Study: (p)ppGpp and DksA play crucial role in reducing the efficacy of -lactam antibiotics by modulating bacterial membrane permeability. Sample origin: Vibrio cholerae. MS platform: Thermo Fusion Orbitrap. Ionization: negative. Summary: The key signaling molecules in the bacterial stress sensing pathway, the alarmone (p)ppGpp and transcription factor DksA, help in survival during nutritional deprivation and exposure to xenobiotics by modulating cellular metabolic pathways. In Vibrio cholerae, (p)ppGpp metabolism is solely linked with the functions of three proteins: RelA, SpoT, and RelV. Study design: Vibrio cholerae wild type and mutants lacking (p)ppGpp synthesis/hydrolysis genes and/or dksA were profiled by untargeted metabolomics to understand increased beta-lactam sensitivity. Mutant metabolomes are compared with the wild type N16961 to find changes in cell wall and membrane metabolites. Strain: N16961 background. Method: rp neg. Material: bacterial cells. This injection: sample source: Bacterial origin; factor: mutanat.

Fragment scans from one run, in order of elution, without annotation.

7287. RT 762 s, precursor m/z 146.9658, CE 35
61.9880 999

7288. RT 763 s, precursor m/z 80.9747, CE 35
54.7612 999
58.8606 816
69.7809 952
70.5423 813
72.8346 989

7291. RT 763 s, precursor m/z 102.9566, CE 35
50.4511 951
52.1093 924
59.4414 933
65.3817 980
88.6113 888
93.2844 999
94.5198 858

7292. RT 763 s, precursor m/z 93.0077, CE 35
56.6289 999
68.4859 897
71.2354 928

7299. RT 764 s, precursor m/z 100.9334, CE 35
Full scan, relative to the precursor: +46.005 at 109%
53.0228 999
72.9727 793
75.0734 713
75.0779 880

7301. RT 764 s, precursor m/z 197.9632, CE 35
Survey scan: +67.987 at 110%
51.1626 33
51.2039 36
61.9881 999
81.6435 34
88.1271 40
108.9352 42
129.9752 82
136.8001 33

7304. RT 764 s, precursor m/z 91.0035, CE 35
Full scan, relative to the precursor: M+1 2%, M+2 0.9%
53.7498 836
54.3988 941
56.7880 999
58.0691 944
63.4278 985
69.3168 899
75.2648 983
88.1666 864

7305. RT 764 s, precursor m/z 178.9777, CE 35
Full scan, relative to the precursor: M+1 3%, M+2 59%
51.9327 69
57.0422 61
90.9978 918
94.9925 75
116.8855 55
134.8748 76
134.9876 999
150.9537 65
178.9771 107

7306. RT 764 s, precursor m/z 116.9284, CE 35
73.0291 121
99.9254 999
116.9281 614

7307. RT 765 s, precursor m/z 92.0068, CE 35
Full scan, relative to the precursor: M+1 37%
50.1526 909
57.4646 888
58.2749 903
58.9710 898
60.9589 915
61.4617 875
78.5338 875
80.1156 999

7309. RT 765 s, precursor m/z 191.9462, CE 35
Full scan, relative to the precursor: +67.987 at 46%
61.9881 999
80.0283 89
113.0402 101
128.1364 93
132.1737 97

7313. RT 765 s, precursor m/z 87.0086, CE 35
66.1222 919
66.1242 999
75.7749 976
76.1789 933
78.1405 991
78.8966 915

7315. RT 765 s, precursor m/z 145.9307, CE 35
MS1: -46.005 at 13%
55.1386 250
61.5768 234
61.9879 999
67.9684 238
73.3549 246
77.2630 225
88.5620 229
92.9598 251
96.2066 249
98.3395 275

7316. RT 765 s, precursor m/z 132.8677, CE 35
50.8702 241
55.1370 260
66.5297 237
73.2188 276
75.2475 310
80.3746 243
100.9334 444
110.8157 299
122.6688 291
132.8673 999

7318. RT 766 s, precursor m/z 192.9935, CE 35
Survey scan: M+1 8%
59.9919 339
61.0234 551
102.9330 999
105.0131 747
111.9223 419
145.1378 333
149.0029 862
161.1374 316

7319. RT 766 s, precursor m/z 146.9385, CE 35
61.9881 999

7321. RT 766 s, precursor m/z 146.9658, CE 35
61.9880 999

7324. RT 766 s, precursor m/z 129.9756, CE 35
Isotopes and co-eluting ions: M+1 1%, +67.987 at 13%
61.9880 999

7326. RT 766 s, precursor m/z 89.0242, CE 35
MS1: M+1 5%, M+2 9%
57.7142 169
57.9251 179
57.9529 158
60.3120 183
89.0241 999

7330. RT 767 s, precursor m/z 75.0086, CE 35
60.3155 204
64.2375 188
67.3985 179
68.2021 210
70.1417 194
73.4939 169
75.0085 999

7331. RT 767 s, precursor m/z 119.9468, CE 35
50.9187 67
60.8059 66
61.9880 999
64.1282 59
67.7948 59
70.1084 60
71.3470 64
86.7273 67
104.5378 79
116.4235 61

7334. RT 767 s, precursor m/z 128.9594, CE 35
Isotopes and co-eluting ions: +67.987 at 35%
50.9051 772
64.0798 777
96.0690 855
107.9739 900
111.0128 938
125.9055 999

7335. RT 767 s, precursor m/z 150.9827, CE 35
50.6356 495
54.2384 589
55.3580 631
63.0027 775
73.4568 550
106.9927 999
123.2188 613
124.4262 538
133.0211 530
133.5986 555

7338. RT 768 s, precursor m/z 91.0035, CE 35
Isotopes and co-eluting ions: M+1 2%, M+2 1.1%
50.6442 973
52.4097 999
61.1642 867
65.3070 955
68.4536 854
73.8405 885

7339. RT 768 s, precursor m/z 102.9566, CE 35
50.6163 977
62.8097 909
79.6841 999
91.1925 960
94.8799 913

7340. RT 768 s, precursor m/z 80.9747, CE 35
58.9638 920
67.4862 798
68.2739 999

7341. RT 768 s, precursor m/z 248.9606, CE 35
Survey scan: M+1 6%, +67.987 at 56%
93.0324 74
112.9852 999
124.0577 66
223.1949 64

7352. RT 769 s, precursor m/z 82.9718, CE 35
50.8821 897
53.0563 999
54.6080 807

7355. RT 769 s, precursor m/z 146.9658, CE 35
61.9880 999

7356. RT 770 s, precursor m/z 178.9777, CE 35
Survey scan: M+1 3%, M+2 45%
87.0951 48
90.9978 999
94.9925 71
106.1246 45
134.9875 997
178.9781 72

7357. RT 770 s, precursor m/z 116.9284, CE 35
58.3068 65
70.2505 68
73.0289 182
77.8162 71
88.1640 63
99.9254 999
101.3084 71
109.4578 63
116.9282 805

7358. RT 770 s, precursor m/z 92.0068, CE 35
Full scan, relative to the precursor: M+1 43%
61.3544 910
63.0517 999
82.1877 864
84.0110 891

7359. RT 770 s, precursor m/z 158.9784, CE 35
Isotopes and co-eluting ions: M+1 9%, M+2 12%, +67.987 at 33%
51.0718 98
67.0870 95
68.9952 142
86.9935 117
102.9884 999
130.9832 605

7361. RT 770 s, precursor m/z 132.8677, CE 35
60.9365 326
67.0792 275
72.8990 317
132.8674 999

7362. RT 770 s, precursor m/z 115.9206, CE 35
66.0449 369
71.8791 391
75.0845 387
82.0731 373
99.9253 999
101.1342 354
115.9202 637

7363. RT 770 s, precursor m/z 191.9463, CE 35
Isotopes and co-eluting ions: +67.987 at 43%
61.9881 999
73.9188 74
113.1039 79
145.1032 71
145.8622 75
166.0092 81

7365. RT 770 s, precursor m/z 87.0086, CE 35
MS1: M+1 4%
56.7451 999
66.1100 901
66.3411 843
69.0388 819
80.3780 843
85.3011 836

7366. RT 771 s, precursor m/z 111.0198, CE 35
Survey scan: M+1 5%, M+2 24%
51.4581 333
52.8386 317
53.0299 374
63.9347 358
77.3297 363
79.1527 355
81.7944 357
83.2722 404
101.1778 403
111.0194 999

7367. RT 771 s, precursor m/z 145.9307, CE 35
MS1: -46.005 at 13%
54.0936 183
59.1923 196
61.9881 999
68.4172 194
70.1923 205
72.7290 182
82.8778 196

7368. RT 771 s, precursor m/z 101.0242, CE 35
50.1783 842
56.7061 876
60.9387 813
84.3135 999

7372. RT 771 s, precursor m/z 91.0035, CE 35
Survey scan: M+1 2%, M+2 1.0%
54.4814 959
65.3417 863
67.1350 884
70.1962 999
71.9737 856
78.1479 861

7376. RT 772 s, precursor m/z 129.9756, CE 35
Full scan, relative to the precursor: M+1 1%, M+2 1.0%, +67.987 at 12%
61.9880 999

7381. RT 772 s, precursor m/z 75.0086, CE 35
53.0778 225
54.0557 247
61.2849 215
71.7146 219
75.0082 999

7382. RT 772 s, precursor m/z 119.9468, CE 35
50.9127 77
57.8885 82
61.9881 999
73.0731 76

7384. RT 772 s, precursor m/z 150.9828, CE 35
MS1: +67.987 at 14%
50.4101 526
50.5228 460
55.4052 458
63.0029 732
79.3486 536
88.2648 473
101.6785 590
106.9927 999
146.4701 470
148.9675 477

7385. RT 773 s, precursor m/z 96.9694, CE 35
50.9207 95
70.9466 86
78.9587 999
79.9570 605

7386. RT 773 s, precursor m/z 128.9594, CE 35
51.5476 753
57.7914 770
60.3137 805
62.0405 999
68.6220 820
98.7423 781
109.3786 736
115.9623 814
118.8890 746
120.7475 782

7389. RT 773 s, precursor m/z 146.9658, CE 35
61.9880 999

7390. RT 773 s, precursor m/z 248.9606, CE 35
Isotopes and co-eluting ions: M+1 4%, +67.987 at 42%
92.9194 71
94.8939 69
112.9853 999
118.0146 100
126.8423 78
136.9098 86
140.1806 68
223.0355 92

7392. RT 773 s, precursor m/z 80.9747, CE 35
52.1653 999
53.9575 813
57.1884 882
59.9259 815
73.4595 962
74.5954 873
76.3745 869

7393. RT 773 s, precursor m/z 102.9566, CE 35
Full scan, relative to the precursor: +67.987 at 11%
54.2816 895
60.8379 893
68.1289 999
96.5758 906

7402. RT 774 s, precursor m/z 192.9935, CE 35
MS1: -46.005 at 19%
55.0723 335
61.0235 775
61.9880 645
70.0313 278
70.9136 298
102.9329 999
105.0133 704
129.0639 325
130.9395 385
149.0031 898

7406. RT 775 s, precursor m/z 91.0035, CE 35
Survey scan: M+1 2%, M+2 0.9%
62.2158 770
64.9418 999
68.8929 802
71.8650 767
75.4334 903
76.7914 805
78.5091 834
80.4034 807
81.9520 759

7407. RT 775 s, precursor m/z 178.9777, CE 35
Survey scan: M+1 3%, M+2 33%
90.9978 999
94.9925 54
110.9981 32
134.9876 889
178.9774 110

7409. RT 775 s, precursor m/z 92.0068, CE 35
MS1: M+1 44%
51.1943 850
70.5022 871
80.2752 931
87.8669 999

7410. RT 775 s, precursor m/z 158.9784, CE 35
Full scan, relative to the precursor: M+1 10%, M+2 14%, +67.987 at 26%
67.9506 114
68.9953 120
90.8634 118
102.9884 999
130.9833 533
130.9879 102

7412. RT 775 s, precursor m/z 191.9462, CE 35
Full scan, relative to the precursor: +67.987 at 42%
50.9580 81
61.9881 999
89.9149 91
133.0045 88

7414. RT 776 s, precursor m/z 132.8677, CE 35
50.9278 341
50.9295 427
51.8092 378
56.5193 403
78.2966 429
92.2556 380
94.8378 386
132.8674 999

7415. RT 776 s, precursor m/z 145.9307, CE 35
50.9283 274
53.2788 225
57.8245 241
61.9879 999
84.3347 243
89.1813 220
105.3923 255
129.8050 228
138.2116 249
143.2630 282

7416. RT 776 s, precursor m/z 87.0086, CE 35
52.9034 937
76.3928 999

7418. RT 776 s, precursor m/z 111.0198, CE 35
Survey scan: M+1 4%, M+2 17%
53.7238 801
60.5299 778
66.1426 917
66.9920 792
68.4209 813
75.7104 745
78.3540 846
78.9585 999
89.4421 948
89.4806 892

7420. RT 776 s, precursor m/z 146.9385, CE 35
61.9881 999

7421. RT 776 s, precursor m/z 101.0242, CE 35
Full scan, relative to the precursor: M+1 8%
50.9245 999
52.4467 714
52.7591 679
53.0583 779
54.7169 705
66.1271 730
73.1338 730
88.7914 708

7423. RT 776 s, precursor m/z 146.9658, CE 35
61.9880 999

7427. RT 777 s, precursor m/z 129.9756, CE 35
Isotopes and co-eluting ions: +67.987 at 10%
61.9881 999

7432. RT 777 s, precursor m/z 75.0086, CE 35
57.8132 179
59.1228 167
61.6194 190
64.6599 163
71.5206 168
75.0085 999

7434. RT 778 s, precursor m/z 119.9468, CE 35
59.5074 86
61.9880 999
68.1517 88
68.4734 68
70.5401 80
72.4848 81
76.5309 69
86.3955 81

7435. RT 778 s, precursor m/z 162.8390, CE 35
61.9879 999
73.9695 572
99.1303 645
139.8920 613
153.9229 623
162.8382 895

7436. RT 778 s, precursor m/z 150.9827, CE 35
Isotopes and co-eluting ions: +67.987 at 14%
63.0026 999
66.0653 339
75.0445 373
88.0521 333
106.9925 923

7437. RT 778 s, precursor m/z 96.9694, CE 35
56.7159 75
66.5020 88
67.3373 77
75.6351 68
78.5417 78
78.9587 999
79.9570 634
81.6868 85
82.5987 78
85.5647 82

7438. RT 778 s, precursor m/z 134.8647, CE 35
53.9877 245
89.0239 999
92.0251 312
134.8647 943

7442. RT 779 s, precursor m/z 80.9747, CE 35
51.8963 934
52.1839 849
57.8450 939
58.4975 999
59.9333 848
59.9750 904
63.5905 934
72.5582 879

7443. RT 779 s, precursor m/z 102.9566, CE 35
50.7565 927
51.3622 840
55.3855 819
62.8177 941
75.2532 999
82.9050 925
84.2210 934
88.3940 934
99.5066 934

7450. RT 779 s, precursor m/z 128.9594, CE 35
56.9673 977
67.5716 999

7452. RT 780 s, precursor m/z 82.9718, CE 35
50.7130 999

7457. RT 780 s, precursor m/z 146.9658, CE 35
61.9880 999

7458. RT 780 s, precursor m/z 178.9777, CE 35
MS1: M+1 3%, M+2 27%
90.9978 999
94.9925 59
106.9308 32
134.9876 918
178.9772 97

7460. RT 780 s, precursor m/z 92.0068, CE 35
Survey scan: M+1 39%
57.6421 999
65.6546 844
76.1939 789
80.9952 922

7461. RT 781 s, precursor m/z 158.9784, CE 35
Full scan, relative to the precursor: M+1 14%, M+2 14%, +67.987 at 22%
94.8626 103
102.9883 999
111.9963 99
130.9833 562

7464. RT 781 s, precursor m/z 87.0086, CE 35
53.5927 981
76.4806 999

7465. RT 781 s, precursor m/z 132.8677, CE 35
62.4104 250
67.6102 240
75.1156 271
83.8810 231
100.9328 259
113.6877 229
119.3497 225
128.2003 228
132.8673 999

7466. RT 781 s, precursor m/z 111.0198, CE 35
50.6311 849
50.7995 849
53.3938 980
57.7232 896
65.1470 825
72.6555 882
74.2064 961
74.3651 999

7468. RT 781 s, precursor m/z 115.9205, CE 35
51.0685 654
62.2675 763
62.8883 656
75.2754 754
78.3629 716
80.4156 678
93.7402 868
99.9253 999

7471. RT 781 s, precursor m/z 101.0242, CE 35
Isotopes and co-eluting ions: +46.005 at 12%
52.3639 881
53.2302 859
67.6816 999
75.6488 893

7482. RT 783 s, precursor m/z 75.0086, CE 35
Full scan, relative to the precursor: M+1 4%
53.0140 216
55.9380 217
71.3172 207
75.0083 999

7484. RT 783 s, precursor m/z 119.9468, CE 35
51.9594 69
54.9540 72
61.9880 999
91.0440 76

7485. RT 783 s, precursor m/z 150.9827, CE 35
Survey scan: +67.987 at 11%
62.9110 410
63.0028 915
86.0938 352
106.9924 999
126.1591 427

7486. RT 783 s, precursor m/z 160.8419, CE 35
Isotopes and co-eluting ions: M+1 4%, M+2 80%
59.0264 489
104.9860 577
131.9116 577
132.9806 800
146.1888 545
156.1420 560
160.8413 999

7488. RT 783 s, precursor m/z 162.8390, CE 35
54.8716 386
61.9880 760
85.6651 406
93.2673 413
102.6787 342
119.5492 412
147.9346 324
162.8386 999

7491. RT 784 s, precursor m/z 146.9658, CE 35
61.9881 999

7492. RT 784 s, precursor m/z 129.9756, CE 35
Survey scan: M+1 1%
61.9880 999

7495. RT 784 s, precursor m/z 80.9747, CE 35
50.7097 948
51.0208 941
55.6114 832
72.0929 981
72.5220 999
77.1964 899

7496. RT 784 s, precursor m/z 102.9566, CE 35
54.4026 885
63.7995 950
65.5525 927
80.6160 999

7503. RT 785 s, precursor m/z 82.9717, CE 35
54.7362 944
54.7889 863
74.7731 999
76.1668 919

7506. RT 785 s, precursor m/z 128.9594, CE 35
53.9597 999
55.7868 931
63.8308 895
69.3439 812
69.7390 947
71.8692 824
78.6979 936
85.5689 973
90.1320 892
99.6670 969

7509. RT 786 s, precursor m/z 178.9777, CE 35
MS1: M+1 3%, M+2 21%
57.9545 27
90.9978 999
94.9925 80
134.9876 983
160.8733 31
178.9774 126

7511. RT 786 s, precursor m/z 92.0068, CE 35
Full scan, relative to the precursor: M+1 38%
51.8725 726
55.8650 960
57.5205 757
62.7473 783
69.0580 999
71.0585 774

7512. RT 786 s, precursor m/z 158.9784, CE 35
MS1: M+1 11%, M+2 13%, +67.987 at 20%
63.0339 104
68.9951 112
73.0424 120
90.0496 135
100.9639 121
102.9883 999
112.0237 103
120.9809 123
130.9833 688

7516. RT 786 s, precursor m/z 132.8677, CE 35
56.8890 394
74.9348 377
85.0286 395
87.1135 378
107.0491 339
113.0962 370
132.8673 999

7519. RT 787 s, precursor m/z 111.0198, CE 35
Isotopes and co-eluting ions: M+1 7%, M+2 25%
55.7258 439
60.4218 481
61.4127 443
78.9585 843
90.7440 427
109.1205 465
111.0195 999
